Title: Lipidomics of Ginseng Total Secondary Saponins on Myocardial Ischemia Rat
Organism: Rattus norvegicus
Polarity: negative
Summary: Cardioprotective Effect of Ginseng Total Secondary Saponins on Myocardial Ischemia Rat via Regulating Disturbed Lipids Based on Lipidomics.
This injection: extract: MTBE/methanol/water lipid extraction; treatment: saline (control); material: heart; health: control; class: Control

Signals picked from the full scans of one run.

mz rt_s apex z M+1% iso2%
828.569 688 5.2e3 - - -
787.512 688 4.9e3 - - -
904.574 688 3.4e3 - - -
1021.443 689 8.6e3 - - -
791.489 689 4.8e3 - - -
1037.415 689 2.8e3 - - -
856.585 689 2.6e3 - - -
740.457 689 2.3e3 - - -
853.529 689 1.8e3 - - -
826.514 689 1.7e3 - - -
863.083 689 1.5e3 - - -
462.254 689 1.4e3 - - -
740.512 689 9.4e2 - - -
841.502 690 3.6e3 - - -
564.403 690 3.2e3 - - -
943.424 690 2.6e3 - - -
1013.475 690 2.3e3 - - -
786.472 690 1.8e3 - - -
850.426 690 1.4e3 - - -
885.557 690 1.1e3 - - -
805.409 691 5.4e3 1 31 -
899.505 691 5.3e3 1 47 -
444.749 691 3.0e3 - - -
913.501 692 9.0e3 - - -
424.734 692 4.7e3 - - -
912.486 692 4.3e3 - - -
1011.415 692 2.1e3 - - -
875.463 692 2.1e3 - - -
907.492 692 1.6e3 - - -
863.855 692 9.6e2 - - -
939.437 693 4.9e3 1 43 -
828.516 694 7.6e3 1 53 -
867.532 694 2.1e3 - - -
593.405 695 1.3e4 1 32 -
767.487 695 6.4e3 - - -
947.504 695 6.3e3 1 46 -
854.496 695 5.2e3 1 65 -
875.484 695 4.9e3 - - -
707.398 695 4.5e3 - - -
462.760 695 2.8e3 - - -
661.276 695 2.1e3 - - -
887.422 695 1.5e3 - - -
1007.428 695 1.5e3 - - -
953.555 695 1.0e3 - - -
814.502 697 1.5e4 1 51 -
580.339 697 4.2e3 - - -
804.473 697 4.0e3 1 62 -
863.386 697 2.6e3 - - -
733.521 697 2.1e3 - - -
840.487 698 6.0e3 - - -
873.548 698 4.5e3 - - -
951.538 698 4.4e3 - - -
746.462 699 6.7e3 - - -
729.472 699 3.2e3 - - -
413.279 700 4.9e3 - - -
426.788 700 4.7e3 - - -
861.502 700 4.4e3 1 43 -
867.522 700 4.0e3 - - -
505.356 700 3.9e3 - - -
831.490 700 3.7e3 - - -
915.706 701 8.0e3 - - -
828.570 701 7.2e3 - - -
600.390 701 6.3e3 1 30 36
601.374 701 5.9e3 1 39 -
903.430 701 4.2e3 - - -
868.523 701 3.6e3 - - -
573.377 701 3.5e3 - - -
571.379 701 3.2e3 - - -
744.423 701 1.5e3 - - -
940.706 702 1.1e4 - - -
574.451 702 9.4e3 - - -
796.513 702 9.2e3 - - -
618.477 702 7.4e3 - - -
732.518 702 5.7e3 - - -
571.364 702 5.7e3 - - -
838.593 702 4.8e3 - - -
656.402 702 4.5e3 - - -
989.673 702 4.3e3 - - -
529.371 703 1.3e4 1 37 -
852.476 703 4.5e3 - - -
1003.688 703 3.4e3 - - -
573.395 703 3.3e3 - - -
856.463 703 1.7e3 - - -
925.498 704 1.3e4 1 68 -
949.670 704 1.0e4 1 58 -
705.471 704 1.0e4 - - -
717.471 704 9.2e3 1 60 -
843.517 704 9.0e3 - - -
872.544 704 8.6e3 - - -
719.534 704 7.4e3 - - -
913.727 704 7.2e3 - - -
794.495 704 7.1e3 - - -
814.539 704 5.7e3 1 56 -
479.356 704 4.8e3 - - -
528.374 704 4.4e3 - - -
827.537 704 4.2e3 1 72 -
524.278 704 4.1e3 - - -
500.278 704 3.1e3 - - -
886.435 704 3.1e3 - - -
1017.703 704 2.7e3 - - -
881.487 704 2.2e3 - - -
852.513 704 1.3e3 - - -
866.482 705 1.1e4 - - -
901.440 705 1.1e4 - - -
915.516 705 9.7e3 - - -
818.495 705 9.0e3 - - -
903.456 705 8.2e3 1 54 -
834.018 705 8.2e3 - - -
432.755 705 7.3e3 - - -
994.476 705 6.9e3 1 58 72
771.496 705 5.9e3 - - -
864.453 705 5.5e3 - - -
1023.457 705 5.3e3 - - -
951.537 705 5.1e3 - - -
861.468 705 3.1e3 - - -
864.585 705 2.8e3 - - -
863.645 705 2.3e3 - - -
913.499 706 1.2e4 1 80 -
431.747 706 8.2e3 - - -
795.520 706 7.6e3 - - -
553.337 706 6.2e3 - - -
575.393 706 6.0e3 - - -
916.708 706 5.5e3 - - -
930.485 706 5.0e3 - - -
838.516 706 5.0e3 - - -
912.730 706 4.8e3 - - -
529.388 706 4.7e3 - - -
863.406 706 4.5e3 - - -
897.732 706 4.1e3 - - -
528.392 706 4.0e3 - - -
842.555 706 3.8e3 - - -
863.624 706 3.7e3 - - -
677.497 706 3.4e3 - - -
442.733 706 3.2e3 - - -
974.424 706 3.1e3 - - -
863.353 706 2.7e3 - - -
939.711 706 2.6e3 - - -
814.517 706 2.5e3 - - -
864.554 706 2.2e3 - - -
853.549 706 1.7e3 - - -
530.353 707 1.1e4 - - -
869.719 707 9.3e3 1 67 -
970.431 707 6.6e3 - - -
972.428 707 6.5e3 - - -
932.481 707 5.9e3 - - -
557.383 707 5.9e3 - - -
914.729 707 4.4e3 - - -
863.330 707 2.2e3 - - -
949.472 708 1.0e4 - - -
947.475 708 9.1e3 - - -
519.372 708 5.5e3 - - -
813.537 708 5.3e3 - - -
731.488 708 4.3e3 - - -
854.464 708 2.5e3 - - -
901.545 709 9.3e3 1 54 -
746.479 709 7.4e3 1 53 -
922.453 709 6.5e3 1 59 54
951.468 709 6.1e3 - - -
877.447 709 4.5e3 1 81 -
883.483 709 3.3e3 - - -
855.583 710 1.2e4 1 20 -
715.423 710 6.3e3 - - -
966.549 710 5.7e3 - - -
973.465 710 5.3e3 - - -
716.427 710 4.7e3 - - -
805.409 710 3.8e3 - - -
426.788 710 3.0e3 - - -
1013.477 710 2.8e3 - - -
770.536 710 2.3e3 - - -
853.530 710 2.2e3 - - -
769.288 710 1.9e3 3 104 -
438.750 711 1.5e4 2 42 -
945.487 711 1.4e4 1 64 -
905.477 711 1.4e4 1 39 -
795.498 711 5.0e3 - - -
925.580 711 2.7e3 - - -
438.756 711 2.5e3 - - -
854.481 711 2.0e3 - - -
907.534 712 1.1e4 1 47 -
770.178 712 1.2e3 - - -
810.530 713 3.3e3 - - -
874.275 713 1.7e3 - - -
874.237 713 1.7e3 2 119 -
1010.536 714 9.1e3 1 62 -
437.285 714 7.2e3 2 44 -
958.522 714 6.7e3 - - -
891.550 714 5.6e3 - - -
745.502 714 5.5e3 - - -
828.478 714 2.8e3 1 50 -
932.518 714 2.4e3 - - -
771.569 714 1.7e3 - - -
747.565 714 1.2e3 - - -
836.523 716 9.5e3 1 60 -
925.505 716 6.5e3 - - -
875.602 716 6.0e3 1 53 -
864.532 716 5.9e3 - - -
762.513 716 5.8e3 - - -
814.539 716 5.5e3 1 54 -
950.486 716 4.5e3 - - -
952.482 716 3.9e3 - - -
790.502 716 2.3e3 - - -
874.834 716 1.5e3 - - -
875.419 716 1.4e3 - - -
874.302 716 1.2e3 2 154 -
824.459 716 1.1e3 - - -
795.517 717 1.2e4 1 17 -
733.550 717 9.4e3 1 34 -
791.490 717 8.6e3 1 25 -
1018.471 717 7.8e3 - - -
832.513 717 6.5e3 - - -
690.508 717 5.6e3 - - -
1016.473 717 4.7e3 - - -
428.759 717 3.9e3 - - -
904.574 717 3.7e3 - - -
1020.465 717 2.7e3 - - -
836.544 718 1.3e4 1 70 -
901.505 718 3.5e3 - - -
787.492 719 1.0e4 - - -
412.272 719 7.0e3 - - -
922.483 719 6.9e3 - - -
951.521 719 5.8e3 - - -
870.469 719 5.0e3 1 55 -
901.578 719 4.6e3 - - -
909.549 719 3.7e3 - - -
841.500 720 1.0e4 1 42 -
667.442 720 8.0e3 - - -
441.767 720 6.9e3 - - -
782.498 720 5.6e3 - - -
824.524 721 4.3e3 1 58 -
849.502 721 3.2e3 - - -
851.024 721 2.7e3 3 106 -
851.142 721 2.0e3 - - -
868.532 722 1.1e4 1 46 -
867.550 722 9.7e3 1 46 -
851.601 722 8.6e3 - - -
986.535 722 6.4e3 1 60 -
934.521 722 6.1e3 - - -
850.845 722 4.0e3 2 79 -
851.433 722 3.9e3 1 43 -
850.798 722 3.9e3 - - -
850.815 722 3.5e3 2 55 -
763.560 722 3.4e3 - - -
850.833 722 3.3e3 2 69 -
864.577 722 3.2e3 - - -
850.283 722 3.2e3 2 122 -
850.823 722 3.0e3 2 64 -
850.252 722 2.7e3 - - -
851.118 722 2.6e3 3 212 -
851.735 722 2.5e3 - - -
850.224 722 2.5e3 - - -
851.270 722 2.4e3 - - -
927.521 722 2.3e3 - - -
850.991 722 2.2e3 3 89 -
850.154 722 1.6e3 - - -
790.539 723 1.0e4 1 60 -
867.516 723 9.7e3 - - -
851.645 723 6.2e3 - - -
716.524 723 5.8e3 - - -
808.513 723 5.2e3 - - -
850.762 723 4.8e3 - - -
850.869 723 4.1e3 2 75 -
850.806 723 3.9e3 - - -
850.273 723 3.7e3 2 118 -
850.884 723 3.6e3 2 99 -
850.213 723 3.3e3 2 164 -
850.953 723 3.3e3 2 167 -
851.401 723 3.3e3 3 96 -
850.976 723 3.3e3 2 167 -
851.724 723 3.0e3 - - -
851.820 723 2.6e3 - - -
850.094 723 2.5e3 3 242 -
851.171 723 2.5e3 2 167 -
850.917 723 2.4e3 2 154 -
850.202 723 2.3e3 - - -
894.587 723 2.3e3 - - -
850.900 723 2.3e3 3 108 -
849.963 723 2.2e3 3 113 -
850.130 723 1.8e3 - - -
849.899 723 1.6e3 3 145 -
438.288 723 1.4e3 - - -
748.492 724 4.9e3 - - -
826.193 724 2.3e3 - - -
816.531 725 1.3e4 - - -
843.550 725 7.4e3 1 48 -
962.537 725 6.1e3 - - -
827.493 725 5.2e3 - - -
826.277 725 3.6e3 2 121 -
826.166 725 2.9e3 - - -
826.805 725 2.8e3 - - -
827.707 725 2.4e3 - - -
813.489 726 5.9e3 - - -
742.539 726 5.2e3 - - -
826.794 726 4.5e3 - - -
868.517 726 4.0e3 - - -
826.250 726 3.0e3 2 157 -
856.547 726 2.7e3 - - -
827.769 726 1.8e3 - - -
826.027 726 1.8e3 - - -
712.492 727 1.3e4 1 40 -
879.515 728 1.0e4 - - -
738.487 728 4.5e3 - - -
850.052 728 2.0e3 - - -
838.560 729 1.0e4 1 75 -
906.615 729 9.8e3 - - -
851.497 729 5.9e3 - - -
851.627 729 5.1e3 - - -
851.695 729 3.7e3 - - -
806.534 729 2.3e3 - - -
687.544 730 9.8e3 - - -
806.494 731 1.5e4 1 46 -
740.492 731 1.4e4 1 34 -
911.565 731 1.3e4 - - -
438.287 731 4.0e3 - - -
809.517 731 2.7e3 - - -
442.780 732 1.2e4 2 49 -
814.560 732 9.3e3 - - -
886.457 732 2.9e3 - - -
838.537 733 1.1e4 - - -
885.522 734 1.1e4 - - -
920.566 734 6.6e3 - - -
762.568 734 3.2e3 - - -
749.551 734 3.1e3 - - -
885.498 735 1.0e4 - - -
748.625 735 7.8e3 - - -
747.952 735 4.9e3 - - -
749.474 735 4.8e3 - - -
747.118 735 4.4e3 - - -
748.017 735 4.1e3 - - -
747.045 735 3.8e3 - - -
885.360 735 3.2e3 - - -
747.763 736 6.3e3 2 65 -
747.783 736 5.9e3 3 73 -
747.886 736 5.4e3 2 89 -
747.238 736 5.4e3 2 144 -
747.065 736 4.4e3 - - -
746.881 736 4.0e3 3 122 -
886.272 736 3.5e3 - - -
747.242 737 6.6e3 2 121 -
748.631 737 6.1e3 - - -
747.271 737 5.0e3 - - -
747.898 737 4.2e3 2 138 -
747.087 737 3.9e3 - - -
747.929 737 3.9e3 3 105 -
826.272 737 3.8e3 - - -
746.976 737 3.1e3 - - -
747.730 738 9.0e3 1 53 -
747.777 738 8.2e3 2 53 -
816.529 738 7.7e3 - - -
747.791 738 7.2e3 2 60 -
747.807 738 6.8e3 2 55 -
747.756 738 6.6e3 2 62 -
747.264 738 6.2e3 2 84 -
747.844 738 6.1e3 2 73 -
747.736 738 6.0e3 3 83 -
747.723 738 6.0e3 3 83 -
747.825 738 6.0e3 2 61 -
747.210 738 6.0e3 - - -
748.397 738 5.8e3 3 82 -
747.812 738 5.7e3 2 65 -
747.108 738 5.7e3 - - -
747.136 738 5.3e3 1 64 -
747.191 738 5.1e3 - - -
748.658 738 5.0e3 - - -
747.873 738 4.9e3 2 97 -
747.183 738 4.9e3 - - -
748.652 738 4.9e3 - - -
747.163 738 4.8e3 - - -
747.034 738 4.7e3 - - -
747.863 738 4.6e3 2 114 -
748.691 738 4.6e3 - - -
747.178 738 4.5e3 - - -
747.021 738 4.4e3 3 191 -
747.921 738 4.4e3 3 94 -
747.146 738 4.2e3 - - -
747.096 738 4.2e3 - - -
747.832 738 4.2e3 2 108 -
748.673 738 3.8e3 - - -
748.665 738 3.5e3 - - -
747.851 739 7.1e3 - - -
748.375 739 6.4e3 - - -
747.840 739 5.5e3 2 81 -
747.879 739 5.4e3 2 89 -
747.074 739 5.0e3 - - -
746.917 739 4.2e3 3 163 -
747.916 739 3.2e3 - - -
746.901 739 2.8e3 3 200 -
826.299 739 2.8e3 - - -
426.287 740 9.0e3 - - -
803.533 740 6.3e3 - - -
747.818 740 6.2e3 - - -
747.170 740 3.7e3 - - -
746.949 740 3.3e3 3 190 -
742.538 742 1.2e4 - - -
748.115 742 2.5e3 - - -
853.531 743 3.3e3 - - -
774.541 744 1.4e4 - - -
768.555 744 1.0e4 - - -
773.512 744 5.9e3 - - -
748.449 744 4.4e3 - - -
739.495 744 3.8e3 - - -
